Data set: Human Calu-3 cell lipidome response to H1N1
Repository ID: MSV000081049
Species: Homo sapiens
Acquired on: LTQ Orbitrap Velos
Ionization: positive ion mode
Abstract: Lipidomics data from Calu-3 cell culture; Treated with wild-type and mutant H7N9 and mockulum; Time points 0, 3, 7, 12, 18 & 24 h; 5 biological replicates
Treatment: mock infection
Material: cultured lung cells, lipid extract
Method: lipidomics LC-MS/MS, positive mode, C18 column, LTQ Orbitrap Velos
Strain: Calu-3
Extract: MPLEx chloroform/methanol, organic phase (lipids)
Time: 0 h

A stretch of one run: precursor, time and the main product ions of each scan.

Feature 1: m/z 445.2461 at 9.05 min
major [50-100%] at m/z 427.128	429.138.
moderate [10-50%] at m/z 325.281	413.304	415.219	428.230	436.686.
minor [0-10%] at m/z 221.083	249.143	281.026	307.125	319.199	326.321	341.033	343.176	348.911	350.971	365.155	369.170	371.159	385.157	387.175	389.061	403.180	404.351	409.162	410.079	423.457.

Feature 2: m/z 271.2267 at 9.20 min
major [50-100%] at m/z 253.121.
moderate [10-50%] at m/z 135.181	211.061	225.118	243.243	254.189.
minor [0-10%] at m/z 127.055	151.027	159.000	189.160	196.192	199.020	201.033	215.232	222.840	228.953	239.030.

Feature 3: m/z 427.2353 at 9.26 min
major [50-100%] at m/z 269.161.
moderate [10-50%] at m/z 128.984	287.202	305.089	409.277.
minor [0-10%] at m/z 110.992	141.160	291.070	297.223	307.156	315.226	323.009	367.134	391.087	395.245	408.375	410.317.

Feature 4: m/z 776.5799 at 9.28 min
major [50-100%] at m/z 591.715	758.832.
moderate [10-50%] at m/z 184.092	371.385	593.351	612.788	661.294	716.243	720.137	733.416	741.641	760.733.
minor [0-10%] at m/z 189.169	505.029	506.418	669.540	677.844	678.552	688.651	697.114	713.303	732.291	747.030	754.562	756.213	759.628	763.757	767.709.

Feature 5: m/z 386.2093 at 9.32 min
major [50-100%] at m/z 369.241.
moderate [10-50%] at m/z 327.232	368.087.
minor [0-10%] at m/z 105.102	174.104	176.039	238.263	247.088	250.172	264.145	266.103	267.744	297.344	309.256	310.306	311.226	325.311	326.160	327.973	330.145	339.256	340.358	341.860	343.393	350.254	354.020	358.251	369.908.

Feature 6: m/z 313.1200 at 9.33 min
major [50-100%] at m/z 193.005	257.046.
moderate [10-50%] at m/z 83.049	174.952	205.036	239.003	253.137	271.280	295.157.
minor [0-10%] at m/z 91.108	105.019	128.947	149.026	183.059	191.102	201.145	217.126	227.061	231.143	235.120	241.214	267.166	269.168	277.168	280.210	283.115	285.134	296.053.

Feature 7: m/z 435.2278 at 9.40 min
major [50-100%] at m/z 322.852.
moderate [10-50%] at m/z 210.963	320.976	324.910.
minor [0-10%] at m/z 208.889	212.899	321.956	324.044	351.035	355.265	374.765	379.033	402.967	417.231	418.041	426.184.

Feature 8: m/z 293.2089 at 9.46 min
major [50-100%] at m/z 275.257.
moderate [10-50%] at m/z 157.077	237.147	261.104	265.137.
minor [0-10%] at m/z 111.124	123.127	135.069	159.121	166.971	173.184	179.083	183.170	215.223	217.165	225.250	229.292	231.209	233.022	233.855	235.244	236.058	247.255	249.195	251.225	257.083	276.265	291.198.

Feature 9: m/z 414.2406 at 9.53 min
major [50-100%] at m/z 369.188.
moderate [10-50%] at m/z 396.225.
minor [0-10%] at m/z 129.062	255.132	256.134	270.171	301.195	302.179	313.170	314.153	315.117	336.261	342.322	353.200	354.173	355.290	356.255	370.193	379.140	382.249	384.711	386.737	397.274.

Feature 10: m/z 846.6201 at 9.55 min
major [50-100%] at m/z 661.715.
moderate [10-50%] at m/z 562.267	564.336	605.706	759.475	828.418	829.210.
minor [0-10%] at m/z 480.389	515.202	539.292	580.448	599.863	601.292	639.741	647.450	660.625	679.779	687.824	705.624	726.382	742.451	748.729	762.180	783.082	810.260	814.270	818.576	820.321.

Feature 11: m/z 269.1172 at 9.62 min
major [50-100%] at m/z 251.140.
moderate [10-50%] at m/z 233.131.
minor [0-10%] at m/z 109.101	121.114	123.021	127.117	139.051	151.071	155.085	179.202	185.217	186.935	193.201	195.209	205.212	207.074	209.165	211.127	212.020	213.048	215.228	223.159	227.260	237.138	241.134	252.016.

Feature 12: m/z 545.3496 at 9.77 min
major [50-100%] at m/z 527.151	528.208.
moderate [10-50%] at m/z 204.974	351.254	397.285	404.840	411.124	423.126	456.858	457.942	468.997	475.282	485.016	486.084	487.184	488.088	489.102	500.864	501.918	504.038	504.927	509.123	510.182	530.334	533.486.
minor [0-10%] at m/z 381.131	425.394	462.526.

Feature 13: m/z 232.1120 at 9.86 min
major [50-100%] at m/z 214.181.
moderate [10-50%] at m/z 174.067	190.007	215.061.
minor [0-10%] at m/z 87.096	134.087	143.129	153.987	158.038	161.146	187.202	189.026	197.097	200.155	203.125	226.062.

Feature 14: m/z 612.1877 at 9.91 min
major [50-100%] at m/z 355.069	357.068.
moderate [10-50%] at m/z 149.045	221.084	223.080	281.051	283.047	285.009	286.005	287.006	299.061	301.058	356.070	402.981	417.036	420.992.
minor [0-10%] at m/z 128.832	168.093	222.086	239.094	240.101	241.090	267.001	300.061	318.255	342.044	474.346	595.162.

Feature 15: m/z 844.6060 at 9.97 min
major [50-100%] at m/z 659.609.
moderate [10-50%] at m/z 757.591	826.340	827.115.
minor [0-10%] at m/z 291.285	408.297	562.437	564.051	568.505	574.731	584.021	617.269	660.512	681.272	690.996	708.337	719.965	746.597	753.151	760.143	784.323	789.225	798.494	800.092	801.123	810.683	833.799	835.730.

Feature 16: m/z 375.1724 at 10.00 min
major [50-100%] at m/z 319.109	375.171.
moderate [10-50%] at m/z 263.046.

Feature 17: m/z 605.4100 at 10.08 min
major [50-100%] at m/z 547.353.
moderate [10-50%] at m/z 265.302	545.305	546.361	587.139.
minor [0-10%] at m/z 247.305	249.164	267.257	305.884	321.207	323.382	325.322	363.218	377.220	443.351	485.095	508.558	520.264	528.869	531.788	549.136	549.917	561.234	562.331	569.118	576.068	588.284	596.825.

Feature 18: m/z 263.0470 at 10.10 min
major [50-100%] at m/z 105.114	245.070.
moderate [10-50%] at m/z 140.970	221.219	221.919	227.122.
minor [0-10%] at m/z 82.036	109.007	123.132	129.079	143.076	147.013	150.058	163.163	164.108	165.045	177.137	181.121	192.138	201.182	203.119	204.110	205.012	206.104	207.030	217.159	219.004	231.144.

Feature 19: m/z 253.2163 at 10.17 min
major [50-100%] at m/z 95.086	109.101	253.214.
moderate [10-50%] at m/z 97.101	105.033	107.085	108.926	111.117	116.968	121.101	123.117	133.064	133.101	135.116	137.132	147.116	151.112	161.132	168.984	207.210	213.055	217.195	225.054	235.205.
minor [0-10%] at m/z 105.070	113.096	119.086	132.963.

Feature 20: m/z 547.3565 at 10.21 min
major [50-100%] at m/z 487.286	515.207.
moderate [10-50%] at m/z 353.270	491.238	529.270	530.258	538.335.
minor [0-10%] at m/z 165.072	263.041	313.113	315.262	341.129	371.208	377.442	392.357	404.344	410.397	420.236	454.157	463.096	472.346	485.309	488.310	489.295	501.102	502.821	503.607	531.749.

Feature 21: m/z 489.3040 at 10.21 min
major [50-100%] at m/z 376.175	377.178.
moderate [10-50%] at m/z 320.112	321.115	433.240.
minor [0-10%] at m/z 117.070	319.110	375.170	400.986	432.237.

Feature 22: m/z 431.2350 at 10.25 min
major [50-100%] at m/z 319.109	375.171.
moderate [10-50%] at m/z 98.984.
minor [0-10%] at m/z 208.953	210.949	263.045	376.162.

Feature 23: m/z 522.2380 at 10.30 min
major [50-100%] at m/z 449.252	505.166.
moderate [10-50%] at m/z 195.113	343.323	422.262	446.515	462.202	466.275	476.385	478.340	480.075	503.812	513.154.
minor [0-10%] at m/z 304.239	322.183	363.420	376.121	391.482	412.013	421.044	426.046	435.486	450.177	458.777	464.118	465.201	467.269	486.455.

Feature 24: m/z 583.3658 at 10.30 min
major [50-100%] at m/z 543.253.
moderate [10-50%] at m/z 97.076	525.246	561.269.
minor [0-10%] at m/z 91.939	114.921	147.812	170.821	197.075	201.061	221.218	297.036	335.782	350.686	355.119	457.226	502.013.

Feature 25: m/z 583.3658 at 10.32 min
major [50-100%] at m/z 525.232	565.270.
moderate [10-50%] at m/z 523.212	526.115	527.174	540.610	548.274	549.067	566.037	571.425	574.916.
minor [0-10%] at m/z 230.119	295.060	361.815	407.339	423.124	437.214	445.182	447.356	481.272	503.456	509.289	520.418	522.203	537.349	538.689	539.361	567.437.

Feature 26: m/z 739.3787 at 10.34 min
major [50-100%] at m/z 531.375	545.503	641.592	695.186	721.474	722.461.
moderate [10-50%] at m/z 253.178	378.405	469.371	510.288	516.214	553.511	554.434	573.468	621.478	653.069	668.223	679.242	680.993	689.992	703.172	703.942	707.498	712.255	718.517	720.450	730.108	730.895.

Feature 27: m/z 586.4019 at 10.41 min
major [50-100%] at m/z 526.248.
moderate [10-50%] at m/z 487.297	525.381	527.205	545.181	568.216	569.333.
minor [0-10%] at m/z 327.164	337.226	341.258	362.179	431.205	486.360	488.179	509.377	528.357	529.280	530.226	531.223	542.416	543.346	544.341	548.312	550.272	551.571	562.761	577.747	579.224.

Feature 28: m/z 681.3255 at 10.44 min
major [50-100%] at m/z 195.016.
moderate [10-50%] at m/z 535.430	621.378	623.254	635.365	637.419	662.809	663.532	669.626	672.430.
minor [0-10%] at m/z 302.022	369.003	385.133	465.341	493.349	519.352	526.087	532.369	547.377	549.197	559.831	561.637	580.501	593.443	638.109	646.582	654.199	655.381.

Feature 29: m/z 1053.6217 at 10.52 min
major [50-100%] at m/z 997.513.
moderate [10-50%] at m/z 551.293	567.235	585.262	1009.706	1034.654.
minor [0-10%] at m/z 545.410	678.459	715.049	719.577	802.633	915.316	979.689	1015.107	1023.807	1026.754	1037.105.

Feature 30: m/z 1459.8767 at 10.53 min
major [50-100%] at m/z 772.436	972.528	1342.028	1390.104	1395.923	1401.383	1406.128	1437.646.
moderate [10-50%] at m/z 531.683	574.279	878.513	919.114	973.154	1050.693	1096.492	1146.864	1313.404	1339.466	1340.763	1374.964	1385.638	1392.794.

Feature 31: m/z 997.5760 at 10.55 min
major [50-100%] at m/z 509.278	510.282	511.284.
minor [0-10%] at m/z 125.096	154.097	198.801	206.978	332.361	350.941	375.153	431.221	531.261	532.273	671.562	693.820	810.120	879.629	924.283	995.930.

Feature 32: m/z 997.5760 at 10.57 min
major [50-100%] at m/z 509.397	510.297.
moderate [10-50%] at m/z 511.404.
minor [0-10%] at m/z 512.394	529.306	531.388	664.072	686.591	756.287	771.154	774.238	801.225	819.652	837.427	855.561	917.401	935.692	937.236	938.055	939.860	940.762	941.477	953.155	964.672	966.230	979.222	980.141	986.902.

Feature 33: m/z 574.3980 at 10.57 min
major [50-100%] at m/z 375.170.
moderate [10-50%] at m/z 431.234.
minor [0-10%] at m/z 256.994	371.001	398.652	402.883	487.295.

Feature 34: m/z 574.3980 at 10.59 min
major [50-100%] at m/z 487.283.
moderate [10-50%] at m/z 431.341	556.367	557.338.
minor [0-10%] at m/z 301.038	325.144	357.218	383.209	389.264	437.242	442.344	443.287	476.222	486.657	488.382	489.357	498.340	499.747	502.305	514.447	516.356	518.335	518.944	530.413	539.354	555.706	562.431	566.003.

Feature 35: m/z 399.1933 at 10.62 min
major [50-100%] at m/z 299.136	343.109.
moderate [10-50%] at m/z 199.002.
minor [0-10%] at m/z 255.214	263.158	381.407.

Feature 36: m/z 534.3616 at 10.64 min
major [50-100%] at m/z 376.175	377.177	433.240.
moderate [10-50%] at m/z 288.908	375.170	432.237	474.870	489.302.
minor [0-10%] at m/z 263.902	300.909	306.919	317.914	318.915	319.110	320.112	321.115	322.912	347.922	415.857	431.234	431.858	433.868	475.876	478.136	488.299	492.881	493.878	534.358.

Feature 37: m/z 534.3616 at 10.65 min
major [50-100%] at m/z 489.314.
moderate [10-50%] at m/z 433.333	488.358.
minor [0-10%] at m/z 377.229	390.215	431.054	432.349	473.937	476.213	490.221	516.151	517.588.

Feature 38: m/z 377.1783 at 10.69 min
major [50-100%] at m/z 321.115	377.178.
moderate [10-50%] at m/z 264.050	265.052	320.112.
minor [0-10%] at m/z 263.046	319.109.

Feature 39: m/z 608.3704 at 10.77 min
major [50-100%] at m/z 548.315	549.312	550.206	551.252	553.221.
moderate [10-50%] at m/z 222.155	247.209	497.116	528.474	535.273	546.230	552.221	565.564	566.342	572.307	589.837	591.473	593.263.
minor [0-10%] at m/z 267.261	282.123	463.142	487.194	495.428	511.180	529.544	578.332	579.522	592.243.

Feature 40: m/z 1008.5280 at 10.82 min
major [50-100%] at m/z 522.859	887.451	991.283	999.434.
moderate [10-50%] at m/z 383.169	481.098	504.304	505.181	511.321	522.047	532.337	580.460	646.311	648.160	681.695	687.317	714.122	729.132	750.607	756.683	890.889	916.227	923.981	948.307	972.390	989.539	990.452	1002.121.

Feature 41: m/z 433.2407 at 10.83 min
major [50-100%] at m/z 98.984.
moderate [10-50%] at m/z 208.953	210.950	377.177.
minor [0-10%] at m/z 100.989	212.947	244.997	320.113	320.918	321.027	321.115	322.916	375.158	376.175	377.091.

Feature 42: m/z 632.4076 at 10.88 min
major [50-100%] at m/z 572.218.
moderate [10-50%] at m/z 560.332	589.268	614.357.
minor [0-10%] at m/z 265.252	267.328	294.233	321.217	341.371	367.206	400.362	426.997	480.739	508.915	543.234	548.214	550.443	557.876	570.274	573.396	576.149	586.138	587.183	601.958	613.408	615.130	616.251	625.262.

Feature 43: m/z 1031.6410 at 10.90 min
major [50-100%] at m/z 975.441.
moderate [10-50%] at m/z 375.158	919.378	920.371	976.441.
minor [0-10%] at m/z 205.961	314.231	324.273	356.113	432.232	457.691	529.174	531.260	599.389	677.214	863.307.

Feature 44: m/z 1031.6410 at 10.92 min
major [50-100%] at m/z 975.492.
moderate [10-50%] at m/z 974.641	976.546	1014.327.
minor [0-10%] at m/z 309.150	529.311	545.395	706.552	747.699	749.356	756.623	917.685	918.376	919.695	920.534	957.512	969.584	971.403	987.602	989.448	990.188	993.645	1012.230	1013.290	1015.583	1018.791	1021.375	1029.478.

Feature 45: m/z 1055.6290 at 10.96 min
major [50-100%] at m/z 547.304.
moderate [10-50%] at m/z 531.224	532.509	757.473	835.555	995.579	999.547	1011.347	1037.711.
minor [0-10%] at m/z 450.924	587.294	724.352	747.665	888.528	968.411	1000.550	1005.027	1017.495	1018.829	1019.541	1021.759.

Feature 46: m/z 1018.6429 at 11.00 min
major [50-100%] at m/z 531.262	532.394.
moderate [10-50%] at m/z 1000.872.
minor [0-10%] at m/z 309.130	403.349	413.860	533.559	581.431	681.424	702.564	734.658	765.389	824.407	956.976	959.328	963.420	971.622	974.299	985.307	989.711	1001.793	1004.381	1012.273.

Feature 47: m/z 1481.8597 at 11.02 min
major [50-100%] at m/z 995.655	996.594	1426.859	1465.588.
moderate [10-50%] at m/z 547.800	605.678	666.364	721.782	787.624	884.510	904.558	910.403	939.551	940.867	998.138	1092.675	1118.735	1170.418	1198.368	1240.644	1250.548	1395.730	1396.864	1420.505	1421.842	1423.665	1425.864	1455.850.

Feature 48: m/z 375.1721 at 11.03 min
major [50-100%] at m/z 319.109	375.171.
moderate [10-50%] at m/z 263.046.

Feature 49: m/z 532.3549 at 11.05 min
major [50-100%] at m/z 376.175	432.237.
moderate [10-50%] at m/z 375.172	431.234	488.300.
minor [0-10%] at m/z 195.003	263.038	319.108	320.111	474.878	487.294.

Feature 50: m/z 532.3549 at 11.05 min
major [50-100%] at m/z 488.321.
moderate [10-50%] at m/z 432.253	487.341.
minor [0-10%] at m/z 376.174	431.273.

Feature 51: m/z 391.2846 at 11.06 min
major [50-100%] at m/z 148.952	373.188.
moderate [10-50%] at m/z 167.032	227.165	255.068	261.149	267.998	279.201	285.024	328.273	347.103	363.033	374.345.
minor [0-10%] at m/z 223.267.
